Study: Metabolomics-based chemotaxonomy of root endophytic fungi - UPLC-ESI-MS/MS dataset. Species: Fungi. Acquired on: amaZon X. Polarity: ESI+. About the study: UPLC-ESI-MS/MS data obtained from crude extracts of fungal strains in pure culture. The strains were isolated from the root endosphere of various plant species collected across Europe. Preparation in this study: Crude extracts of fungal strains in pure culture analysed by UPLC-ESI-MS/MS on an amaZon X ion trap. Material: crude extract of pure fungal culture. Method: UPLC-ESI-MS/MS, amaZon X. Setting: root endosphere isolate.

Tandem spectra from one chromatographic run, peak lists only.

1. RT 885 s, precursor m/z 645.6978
peak_list = {291.0973: 6, 331.1684: 6, 333.2026: 25, 335.1917: 9, 339.2589: 6, 391.2325: 5, 409.2853: 8, 447.3045: 7, 489.2584: 5, 495.2409: 5, 513.4269: 6, 527.3456: 100, 528.3677: 24, 540.3387: 6, 547.3185: 16, 567.3680: 10, 571.3170: 29, 572.3247: 14, 573.3898: 5, 579.3580: 7, 589.1244: 7, 589.3329: 15, 590.3146: 7, 591.3398: 6, 595.3806: 8, 597.5410: 6, 601.3238: 10, 602.3993: 14, 611.3718: 7, 626.3455: 7, 627.3273: 7, 629.3205: 5, 639.0252: 10, 639.7521: 9, 643.4185: 11, 643.6515: 9}

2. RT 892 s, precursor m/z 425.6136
peak_list = {173.0738: 23, 219.1156: 19, 220.9284: 19, 228.2093: 16, 242.2094: 15, 263.1634: 19, 271.2096: 15, 277.1466: 14, 279.2080: 23, 283.0255: 27, 298.3670: 22, 301.1022: 48, 309.1467: 15, 320.0557: 22, 327.0884: 17, 356.4225: 16, 365.2400: 46, 367.2975: 21, 378.3981: 18, 378.9447: 21, 379.2767: 15, 380.3205: 16, 381.4308: 14, 382.1942: 15, 385.0436: 20, 390.2993: 23, 393.4514: 15, 402.3341: 18, 404.3340: 19, 405.1140: 14, 406.3792: 38, 407.2299: 100, 408.1676: 29, 409.3068: 33, 416.7839: 54, 424.0562: 16}

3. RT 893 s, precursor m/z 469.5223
peak_list = {240.0217: 30, 240.9644: 40, 270.2391: 99, 283.1880: 32, 300.1482: 43, 322.1273: 32, 327.2350: 48, 328.1952: 82, 333.0842: 53, 335.1581: 47, 337.1703: 44, 339.1534: 72, 340.1545: 40, 341.1544: 45, 349.1635: 28, 367.1770: 32, 368.3266: 32, 372.1780: 38, 377.7667: 32, 378.2030: 32, 379.1908: 49, 381.2212: 50, 391.2880: 71, 392.2034: 33, 405.2405: 27, 406.2803: 38, 412.1970: 31, 413.2647: 32, 423.2680: 30, 427.2102: 43, 435.2883: 100, 439.0221: 46, 442.2605: 41, 450.4785: 27, 451.2440: 57, 467.4149: 88}

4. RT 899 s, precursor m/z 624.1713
peak_list = {299.0292: 18, 337.1143: 15, 338.8669: 21, 346.2247: 14, 349.0379: 14, 376.6811: 32, 408.1791: 14, 460.8344: 13, 552.7634: 14, 561.2407: 13, 562.5219: 12, 579.2653: 20, 583.3345: 20, 589.4014: 14, 596.2853: 17, 604.2714: 12, 605.3508: 100, 606.2803: 28, 606.5536: 19, 615.7103: 17, 616.1260: 26, 616.4824: 31, 616.9031: 58, 617.3052: 13, 622.3009: 21}

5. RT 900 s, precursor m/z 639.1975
peak_list = {250.8667: 10, 277.1786: 15, 331.1469: 9, 341.3618: 9, 375.1800: 23, 457.6796: 11, 463.3035: 11, 464.3387: 9, 482.1440: 17, 491.3574: 28, 505.4143: 18, 506.4917: 11, 513.6863: 13, 553.2628: 10, 554.3843: 16, 570.2833: 9, 575.3952: 10, 577.2299: 9, 581.5135: 11, 595.3562: 12, 597.3884: 9, 604.3094: 15, 605.3459: 17, 607.2432: 16, 608.8667: 10, 612.2502: 16, 620.2633: 12, 620.6237: 12, 621.2641: 27, 621.6214: 12, 622.2882: 20, 623.7736: 10, 624.3355: 16, 637.5222: 100}

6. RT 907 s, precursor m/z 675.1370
peak_list = {335.2015: 6, 389.1477: 5, 391.1828: 4, 411.7093: 2, 419.0872: 3, 541.3361: 3, 563.2871: 4, 623.9774: 3, 672.7546: 100, 673.0543: 66, 673.3898: 24}

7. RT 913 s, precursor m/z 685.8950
peak_list = {255.1474: 41, 329.2715: 100, 487.1156: 67, 541.3344: 51, 554.8344: 94, 558.2949: 5, 607.5478: 15, 620.2393: 42, 634.5433: 4, 683.2084: 43, 684.3858: 10}

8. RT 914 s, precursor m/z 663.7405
peak_list = {495.2563: 15, 496.1997: 7, 551.2858: 67, 552.3080: 31, 553.3005: 3, 607.3083: 100, 608.2573: 42, 609.2905: 6}

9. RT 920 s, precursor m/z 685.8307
peak_list = {218.9281: 31, 462.2418: 64, 524.2992: 6, 531.3604: 4, 576.1469: 52, 606.9910: 100, 661.5204: 11, 663.4279: 30}

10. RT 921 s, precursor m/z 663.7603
peak_list = {495.2430: 13, 496.2510: 3, 551.3101: 53, 552.3047: 23, 553.2142: 3, 607.3245: 100, 608.3036: 41, 609.3134: 7}

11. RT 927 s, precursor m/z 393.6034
peak_list = {171.0669: 3, 173.0685: 3, 181.1062: 2, 185.1251: 3, 195.1203: 3, 199.1128: 10, 211.1570: 7, 213.0671: 3, 223.1790: 2, 224.1639: 3, 225.1479: 3, 227.1658: 4, 241.1037: 3, 249.1488: 5, 251.2018: 6, 253.1287: 3, 265.2056: 3, 267.1536: 21, 268.1775: 100, 269.1718: 37, 270.1654: 7, 283.2455: 4, 291.1256: 4, 297.2246: 2, 309.2213: 6, 323.2043: 3, 335.2383: 18, 336.2537: 6, 375.2610: 7, 376.2990: 3}

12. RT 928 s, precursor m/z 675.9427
peak_list = {215.0867: 35, 263.0984: 24, 335.1550: 31, 348.0935: 23, 391.2043: 27, 409.2230: 34, 468.5531: 36, 477.1873: 35, 481.2115: 23, 486.3058: 29, 489.2095: 24, 493.3325: 46, 496.2970: 26, 510.2847: 32, 518.5490: 28, 541.3049: 82, 542.3770: 57, 554.3506: 39, 598.3520: 48, 621.3267: 24, 626.3894: 30, 634.3344: 24, 640.3281: 25, 665.3578: 27, 668.4941: 43, 669.8647: 34, 670.6130: 41, 671.4040: 36, 673.3195: 37, 673.7967: 100}

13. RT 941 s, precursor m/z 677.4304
peak_list = {361.2757: 17, 438.7646: 16, 459.3415: 15, 470.4923: 15, 482.2718: 20, 551.2606: 15, 553.2720: 19, 582.3030: 23, 604.3202: 26, 607.3254: 19, 621.3904: 17, 629.4008: 100, 630.3782: 31, 631.4061: 40, 632.3460: 34, 639.5394: 26, 648.7111: 25, 650.2095: 17, 652.8970: 18, 655.2756: 22, 660.1160: 15, 669.8078: 17, 670.1850: 20, 670.6000: 61, 675.4597: 62}

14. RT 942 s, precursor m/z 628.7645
peak_list = {261.0464: 3, 305.3350: 2, 309.3484: 2, 317.1445: 12, 318.1502: 3, 373.2108: 2, 404.1088: 4, 516.2135: 16, 517.2721: 9, 573.3382: 100, 574.3397: 31, 616.4601: 2, 626.4531: 6}

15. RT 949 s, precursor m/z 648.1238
peak_list = {233.0843: 22, 255.2104: 17, 263.9918: 17, 272.2101: 21, 367.1781: 17, 408.7722: 27, 438.3670: 26, 439.3263: 44, 440.9286: 19, 447.3052: 32, 465.1781: 23, 496.2417: 27, 506.3172: 29, 507.3525: 24, 517.1790: 21, 524.8678: 22, 525.3062: 33, 534.6785: 21, 545.2924: 100, 546.3080: 31, 563.4337: 22, 582.2998: 17, 583.3342: 17, 629.3696: 28, 632.8969: 21, 639.9337: 22, 640.4348: 87, 640.5788: 27, 640.8166: 22}

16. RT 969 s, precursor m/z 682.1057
peak_list = {233.0331: 24, 350.0848: 15, 375.1523: 19, 389.1689: 18, 413.8445: 15, 429.2505: 16, 447.1779: 15, 467.2891: 24, 491.2439: 19, 497.8656: 15, 508.2587: 17, 525.7733: 19, 531.8342: 15, 561.4606: 16, 644.2408: 16, 673.8981: 16, 674.8649: 100, 679.3309: 60, 680.4314: 30}

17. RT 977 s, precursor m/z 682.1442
peak_list = {204.0530: 25, 406.0529: 17, 429.7428: 18, 445.2141: 20, 448.2728: 20, 450.7406: 20, 454.0844: 27, 494.8345: 21, 496.7405: 18, 532.7719: 23, 546.7408: 41, 552.4594: 17, 597.1497: 25, 640.8036: 17, 654.7725: 33, 665.4328: 21, 674.2404: 17, 677.4664: 22, 680.5974: 100}

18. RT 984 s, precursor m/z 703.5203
peak_list = {233.1417: 3, 262.9207: 3, 285.0898: 3, 349.0883: 5, 370.1696: 2, 382.9283: 2, 409.6982: 3, 418.1159: 3, 419.1521: 24, 420.1621: 8, 441.1159: 6, 466.7405: 2, 487.2407: 3, 518.7547: 2, 569.2983: 32, 570.1976: 9, 570.3574: 4, 667.3348: 7, 679.3648: 3, 682.0220: 2, 686.3705: 4, 686.8983: 3, 690.8969: 6, 692.4594: 2, 699.8657: 5, 700.8898: 3, 701.4218: 100, 701.7214: 59}

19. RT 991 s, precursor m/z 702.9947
peak_list = {701.4668: 100}

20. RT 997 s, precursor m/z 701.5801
peak_list = {260.1468: 62, 313.2493: 43, 340.0890: 63, 387.1117: 80, 389.1070: 56, 418.1634: 81, 437.2008: 67, 460.2095: 58, 487.2417: 54, 505.3816: 100, 518.6638: 65, 547.8040: 51, 554.3527: 85, 580.3033: 49, 651.2678: 51, 661.4012: 45, 663.3152: 72, 665.4084: 70, 680.8345: 64, 689.3351: 44, 692.9322: 52, 694.0580: 48}

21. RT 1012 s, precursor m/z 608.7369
peak_list = {233.1148: 11, 246.1137: 7, 257.1772: 6, 268.2400: 9, 319.1157: 40, 327.1778: 41, 348.1458: 10, 355.1160: 17, 359.1826: 27, 370.2087: 9, 373.1469: 26, 377.1209: 18, 407.3340: 14, 419.0272: 43, 444.1778: 6, 463.4593: 23, 478.2357: 7, 481.1419: 4, 495.3622: 15, 503.3659: 47, 537.3131: 71, 547.5519: 9, 563.2697: 59, 575.3668: 61, 576.5230: 10, 577.2716: 58, 578.8002: 4, 589.2104: 5, 590.4829: 75, 601.5050: 100, 603.3964: 26}

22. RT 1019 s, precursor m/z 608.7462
peak_list = {258.0528: 23, 339.2233: 33, 354.3030: 26, 355.0163: 100, 366.1859: 20, 377.1783: 36, 435.1806: 44, 448.0132: 25, 460.2719: 25, 460.4984: 45, 479.8040: 42, 482.1468: 31, 488.2405: 23, 519.4877: 22, 519.7806: 23, 520.3743: 21, 525.1473: 33, 534.7094: 24, 549.3638: 22, 551.1409: 31, 553.4524: 38, 563.2741: 20, 571.4164: 30, 572.4957: 33, 573.4023: 25, 576.4703: 21, 577.2467: 33, 577.6110: 40, 579.4836: 42, 580.4629: 49, 580.6851: 36, 584.6781: 23, 589.2847: 28, 590.6997: 29, 591.2689: 27, 593.5845: 28}

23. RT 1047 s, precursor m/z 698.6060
peak_list = {273.1308: 44, 380.2361: 100, 380.7420: 39, 389.2294: 95, 409.2643: 84, 437.2457: 41, 438.2811: 49, 438.7460: 50, 447.2572: 92, 467.2774: 52, 487.3727: 42, 495.2505: 44, 503.2728: 52, 505.3046: 69, 545.3299: 62, 553.8061: 55, 563.2454: 39, 574.2858: 40, 582.2753: 60, 603.3260: 44, 621.2883: 83, 640.3490: 41, 640.8522: 40, 677.4083: 39, 679.3715: 99, 680.3674: 83, 692.7751: 56, 696.0726: 85, 696.4510: 97}

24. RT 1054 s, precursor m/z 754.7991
peak_list = {314.1287: 13, 366.1334: 16, 400.2286: 14, 418.3274: 19, 419.2287: 15, 423.2404: 13, 451.3030: 15, 468.2594: 20, 484.1530: 13, 496.2718: 15, 505.3048: 14, 539.7719: 16, 583.3110: 18, 597.3502: 13, 599.5023: 13, 603.4973: 18, 604.2231: 13, 627.2724: 14, 662.3865: 13, 671.3657: 14, 681.9597: 14, 710.4728: 15, 711.3036: 100, 712.2971: 78, 717.5563: 17, 729.6813: 22, 734.1924: 13, 734.9841: 13, 736.2756: 14, 740.1470: 15, 750.0243: 15}

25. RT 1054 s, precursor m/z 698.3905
peak_list = {371.2464: 30, 380.2268: 29, 387.2762: 33, 389.2769: 24, 408.1882: 51, 429.2772: 31, 438.2040: 42, 447.2436: 62, 458.2581: 36, 466.2492: 45, 467.2798: 22, 495.3193: 38, 496.2733: 31, 503.2921: 24, 505.2549: 43, 545.3115: 32, 554.8558: 22, 561.2737: 39, 563.3153: 36, 603.3498: 49, 621.2461: 38, 622.2795: 23, 661.3868: 39, 661.7996: 25, 669.4266: 20, 677.3611: 25, 679.3904: 100, 681.1079: 45, 690.9064: 20, 695.8542: 25, 696.6217: 22}

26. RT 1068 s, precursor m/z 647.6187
peak_list = {235.0463: 10, 273.0937: 4, 291.0939: 8, 311.1810: 2, 329.1629: 11, 330.2003: 3, 347.1726: 15, 348.1401: 4, 367.2435: 3, 385.1953: 32, 386.1841: 8, 423.2622: 4, 441.2321: 100, 442.2478: 28, 458.0146: 3, 479.2242: 4, 535.2630: 5, 576.2557: 2, 578.9908: 2, 591.3214: 49, 592.3054: 18, 592.4907: 3, 593.2761: 5, 629.4266: 3, 630.5282: 2, 633.7936: 2, 636.9474: 4}

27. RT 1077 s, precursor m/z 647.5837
peak_list = {235.0369: 5, 273.1979: 3, 291.0566: 16, 292.1147: 3, 329.1592: 13, 347.1449: 14, 367.0677: 4, 385.2202: 38, 386.1501: 10, 423.1828: 3, 423.3588: 3, 441.2205: 100, 442.2189: 34, 443.2967: 5, 469.2715: 3, 479.1640: 7, 535.3528: 4, 561.7263: 3, 591.3324: 55, 592.2832: 23, 593.2451: 3, 599.9800: 3, 602.0033: 2, 602.8271: 2, 606.1439: 3, 616.3971: 3, 625.7106: 2, 627.3770: 2, 629.5986: 3, 630.3270: 5, 631.1741: 4, 632.6754: 3, 633.1508: 3, 636.0389: 2, 637.3389: 2, 640.7296: 3}

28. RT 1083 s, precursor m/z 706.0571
peak_list = {293.8238: 49, 414.2718: 51, 437.2335: 52, 447.2842: 53, 458.2718: 70, 505.2453: 67, 509.9991: 52, 563.2402: 74, 563.5889: 76, 565.2238: 43, 567.8032: 63, 577.4714: 45, 603.3043: 59, 607.4651: 85, 626.3230: 62, 641.8657: 46, 645.8345: 46, 658.0235: 56, 662.5441: 49, 663.3764: 68, 664.3890: 49, 664.6739: 85, 665.0397: 100, 668.5227: 48, 674.3035: 54, 676.2975: 63, 680.6796: 56, 684.5971: 73, 685.7415: 50, 686.5243: 68, 686.9360: 84, 688.1644: 54, 689.9289: 62, 692.5308: 43, 698.4613: 71, 704.3936: 88}

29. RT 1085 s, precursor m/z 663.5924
peak_list = {495.2526: 16, 496.2477: 3, 551.2619: 57, 551.6595: 3, 552.2803: 22, 607.2838: 100, 607.6836: 3, 608.2872: 40, 609.3453: 4, 647.3348: 5, 656.7097: 2}

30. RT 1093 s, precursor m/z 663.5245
peak_list = {495.2758: 14, 496.2272: 5, 551.2699: 72, 552.2463: 19, 607.3046: 100, 607.6090: 3, 608.2826: 40, 609.3075: 5, 617.5480: 3, 626.4908: 2, 638.2626: 3, 647.3285: 16, 648.2888: 8, 651.1902: 2}

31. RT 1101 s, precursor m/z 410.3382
peak_list = {134.1166: 6, 162.0593: 32, 163.0933: 3, 190.0658: 64, 191.1140: 7, 211.1189: 2, 244.9427: 3, 269.0426: 3, 283.1496: 100, 284.1399: 18, 288.1378: 5, 288.7038: 8, 289.0376: 20, 289.8523: 4, 290.1678: 3, 318.7353: 6, 319.0678: 4, 321.0056: 4, 336.1680: 4, 367.7635: 2, 369.1151: 3, 377.4600: 2, 379.1971: 3, 383.9535: 3, 387.0354: 4, 387.4386: 3, 388.0670: 3, 388.6585: 5, 389.0876: 2, 389.8295: 3, 390.7466: 5, 397.0933: 3, 399.8657: 3, 408.7476: 2}

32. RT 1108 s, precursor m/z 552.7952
peak_list = {359.9088: 11, 361.8874: 100, 362.8698: 15, 455.2509: 12, 472.1854: 12, 472.9170: 8, 473.2941: 8, 475.0738: 5, 476.6646: 6, 488.1094: 7, 489.1944: 9, 490.0529: 14, 490.5568: 9, 490.9670: 9, 491.4672: 17, 491.7608: 16, 491.9767: 5, 492.2447: 8, 492.6871: 5, 493.0173: 7, 493.2807: 6, 493.9003: 8, 494.2113: 11, 494.4120: 7, 494.8459: 4, 495.5893: 5, 496.1009: 6, 497.7255: 7, 500.2858: 5, 505.8590: 5, 507.5205: 5, 522.7019: 5, 523.1426: 8, 523.4497: 16, 523.8123: 12, 550.7085: 7}

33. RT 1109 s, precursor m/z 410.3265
peak_list = {119.0666: 2, 134.1131: 13, 156.1723: 2, 159.0878: 3, 162.1027: 28, 163.0882: 3, 190.0494: 78, 191.0524: 10, 211.2114: 2, 244.9099: 4, 283.1679: 100, 284.1882: 19, 288.0452: 3, 288.3413: 5, 289.0206: 31, 290.0748: 9, 318.7196: 4, 319.1259: 3, 319.8190: 3, 321.0124: 3, 321.9985: 2, 350.0185: 2, 352.0801: 4, 368.8355: 3, 378.8255: 3, 380.0457: 2, 382.9669: 3, 383.3873: 6, 387.3014: 2, 389.2893: 2, 390.6736: 3, 391.1913: 4, 392.3993: 4, 395.0275: 2, 408.4082: 3, 408.8212: 3}

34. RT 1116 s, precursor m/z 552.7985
peak_list = {359.8912: 10, 361.8784: 100, 362.8846: 20, 363.8835: 6, 471.7009: 11, 472.2106: 7, 473.1039: 6, 473.4719: 7, 473.9370: 7, 474.3935: 7, 475.1775: 7, 476.2160: 8, 488.1553: 11, 489.7056: 7, 490.0866: 6, 490.3551: 10, 490.7517: 8, 491.5150: 8, 491.7315: 13, 491.9385: 16, 492.2130: 7, 492.3726: 6, 492.5687: 9, 492.8294: 9, 493.9675: 14, 494.2065: 6, 494.8175: 7, 495.1874: 10, 496.2424: 10, 496.5721: 6, 497.0994: 8, 513.4639: 9, 522.1364: 7, 523.0985: 21, 523.7819: 16, 524.1287: 7}

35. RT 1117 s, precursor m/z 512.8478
peak_list = {323.0377: 41, 384.9441: 100, 385.9744: 18, 414.9641: 23, 419.1258: 17, 450.0866: 32, 451.0999: 42, 455.1839: 47, 475.3092: 19, 484.2096: 15, 484.5284: 23, 484.8413: 16, 485.3227: 16, 485.7968: 14, 486.4424: 18, 486.9988: 19, 487.4156: 30, 487.7191: 16, 488.8615: 21, 489.2746: 16, 489.7450: 16, 490.0099: 14, 490.4209: 17, 490.8109: 33, 491.3265: 17, 491.7606: 16, 492.2579: 42, 492.7909: 29, 493.9391: 25, 494.2471: 23, 494.8184: 32, 495.2769: 24, 496.0652: 16, 503.8793: 18, 504.8105: 23, 506.7197: 15}

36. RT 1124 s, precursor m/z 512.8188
peak_list = {322.9538: 28, 384.9617: 100, 386.0487: 11, 414.9307: 14, 419.0566: 15, 435.1702: 15, 437.2532: 18, 450.1408: 14, 451.1030: 44, 453.1517: 12, 455.1533: 21, 466.1697: 10, 471.6728: 17, 473.3234: 19, 480.1873: 10, 485.1879: 18, 485.9680: 17, 486.1616: 11, 486.6658: 12, 487.0866: 10, 487.5566: 13, 489.2167: 10, 490.9819: 10, 491.2271: 17, 491.9797: 14, 492.4662: 13, 492.7163: 12, 493.1423: 12, 494.7227: 21, 495.1018: 9, 495.5020: 21, 495.8867: 15, 496.2242: 10, 502.7088: 13, 503.6564: 13, 505.8736: 12}

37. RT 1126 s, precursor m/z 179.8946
peak_list = {120.1429: 8, 121.1120: 12, 122.1108: 10, 138.0530: 6, 139.9278: 4, 153.0268: 22, 154.1759: 3, 157.9281: 3, 158.9331: 35, 159.9827: 100, 160.9142: 46, 161.9498: 10, 178.0220: 3}

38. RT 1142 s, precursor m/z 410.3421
peak_list = {134.1050: 6, 135.1424: 3, 162.0544: 32, 163.0610: 4, 190.0655: 67, 191.1075: 7, 211.0601: 5, 269.0298: 3, 283.1450: 100, 284.1349: 15, 288.1995: 8, 289.0193: 21, 289.1821: 3, 289.8084: 3, 290.0889: 4, 318.7201: 5, 321.0661: 10, 321.9418: 3, 336.1400: 4, 337.9323: 3, 350.9866: 3, 365.0756: 3, 367.9081: 3, 368.9745: 3, 370.2070: 3, 370.6562: 3, 380.9718: 3, 383.0360: 3, 383.3209: 4, 387.3139: 4, 388.2604: 6, 389.0644: 5, 391.6988: 3, 392.1790: 4, 393.3005: 3, 398.4153: 3}

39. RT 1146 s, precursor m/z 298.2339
peak_list = {148.0092: 3, 152.9905: 5, 180.0414: 49, 181.0470: 7, 182.0677: 4, 262.0637: 3, 279.0517: 3, 280.0477: 100, 281.0592: 15}

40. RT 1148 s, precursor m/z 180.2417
peak_list = {120.0855: 100, 121.1153: 8, 122.9030: 28, 137.1779: 23, 137.9544: 4, 140.0188: 19, 153.0662: 60, 155.1157: 4, 155.9897: 5, 156.9280: 20, 158.8638: 7, 159.0564: 14, 159.8030: 11, 160.9175: 41, 161.8655: 12, 163.0219: 17, 163.8152: 23, 164.9886: 4}
